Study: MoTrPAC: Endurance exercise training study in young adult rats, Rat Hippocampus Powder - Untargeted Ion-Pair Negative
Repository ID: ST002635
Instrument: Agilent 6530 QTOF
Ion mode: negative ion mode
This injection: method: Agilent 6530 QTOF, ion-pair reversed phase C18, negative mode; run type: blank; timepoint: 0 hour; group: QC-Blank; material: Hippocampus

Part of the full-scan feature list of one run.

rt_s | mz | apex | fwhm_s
66 | 956.987 | 5.9e3 | 6
66 | 810.969 | 5.2e3 | 8
66 | 728.967 | 5.1e3 | 7
66 | 1120.990 | 4.6e3 | 7
66 | 896.966 | 3.0e3 | 6
66 | 1012.963 | 3.0e3 | 6
66 | 608.971 | 2.5e3 | 9
66 | 888.973 | 2.3e3 | 5
67 | 792.994 | 8.2e3 | 4
67 | 710.998 | 7.4e3 | 7
67 | 686.980 | 6.9e3 | 4
67 | 628.995 | 5.5e3 | 7
67 | 874.999 | 5.4e3 | 8
67 | 916.992 | 3.9e3 | 8
68 | 422.997 | 6.2e3 | 5
68 | 381.009 | 3.7e3 | 4
68 | 546.990 | 2.7e3 | 3
68 | 680.962 | 2.5e3 | 4
68 | 340.994 | 2.4e3 | 6
68 | 440.970 | 2.3e3 | 4
69 | 516.955 | 4.0e3 | 6
69 | 598.959 | 3.7e3 | 5
69 | 398.981 | 2.8e3 | 5
69 | 580.986 | 2.7e3 | 5
69 | 556.970 | 2.0e3 | 6
70 | 498.983 | 2.5e3 | 5
71 | 217.003 | 3.7e3 | 7
72 | 116.929 | 5.1e3 | 7
74 | 150.079 | 3.5e3 | 7
75 | 323.146 | 2.4e3 | 4
79 | 160.936 | 3.3e3 | 8
85 | 423.155 | 3.3e3 | 5
85 | 59.014 | 2.0e3 | 10
85 | 461.056 | 2.0e3 | 9
86 | 443.084 | 3.2e3 | 10
86 | 130.944 | 2.9e3 | 8
86 | 537.043 | 2.1e3 | 8
87 | 361.080 | 2.9e3 | 11
87 | 525.086 | 2.6e3 | 10
87 | 619.044 | 2.6e3 | 7
88 | 279.078 | 2.2e3 | 7
89 | 543.059 | 2.0e3 | 11
93 | 980.016 | 2.0e5 | 4
93 | 1037.931 | 5.8e4 | 4
93 | 982.993 | 1.3e4 | 7
93 | 1051.945 | 9.5e3 | 4
93 | 955.972 | 9.4e3 | 4
93 | 965.999 | 5.2e3 | 6
93 | 1062.018 | 4.9e3 | 4
93 | 1155.976 | 4.1e3 | 3
93 | 1079.941 | 3.9e3 | 4
93 | 1035.937 | 2.8e3 | 5
93 | 616.924 | 2.0e3 | 16
97 | 545.017 | 2.5e3 | 10
98 | 656.954 | 2.2e3 | 15
99 | 398.982 | 3.7e3 | 41
99 | 392.965 | 3.1e3 | 41
99 | 618.919 | 2.2e3 | 14
101 | 510.933 | 2.3e3 | 23
104 | 505.000 | 2.2e3 | 44
105 | 574.955 | 2.7e3 | 27
106 | 516.953 | 3.7e3 | 40
108 | 498.983 | 3.1e3 | 45
108 | 422.997 | 2.8e3 | 39
109 | 716.955 | 2.0e3 | 16
112 | 698.927 | 2.4e3 | 28
114 | 463.012 | 8.0e3 | 38
114 | 534.917 | 2.5e3 | 30
115 | 234.976 | 3.5e3 | 27
115 | 562.987 | 3.5e3 | 35
115 | 598.956 | 2.9e3 | 45
115 | 616.922 | 2.7e3 | 33
115 | 627.018 | 2.6e3 | 32
115 | 680.961 | 2.4e3 | 33
115 | 632.889 | 2.3e3 | 33
116 | 558.968 | 4.0e3 | 39
116 | 644.988 | 2.5e3 | 33
116 | 610.903 | 2.1e3 | 33
117 | 720.976 | 3.7e3 | 32
117 | 434.949 | 2.7e3 | 12
117 | 740.942 | 2.2e3 | 40
117 | 814.934 | 2.2e3 | 20
117 | 552.886 | 2.1e3 | 45
117 | 650.930 | 2.1e3 | 70
118 | 580.985 | 3.3e3 | 45
119 | 703.004 | 2.6e3 | 36
119 | 696.923 | 2.2e3 | 28
120 | 538.998 | 6.8e3 | 33
120 | 482.982 | 2.5e3 | 33
120 | 716.947 | 2.3e3 | 6
120 | 790.881 | 2.0e3 | 24
121 | 640.970 | 2.9e3 | 27
121 | 614.922 | 2.9e3 | 39
122 | 456.995 | 5.1e3 | 34
122 | 474.968 | 4.9e3 | 53
122 | 574.950 | 3.1e3 | 30
122 | 510.935 | 3.1e3 | 43
122 | 592.938 | 2.8e3 | 42
123 | 656.952 | 2.5e3 | 59
124 | 476.965 | 2.5e3 | 52
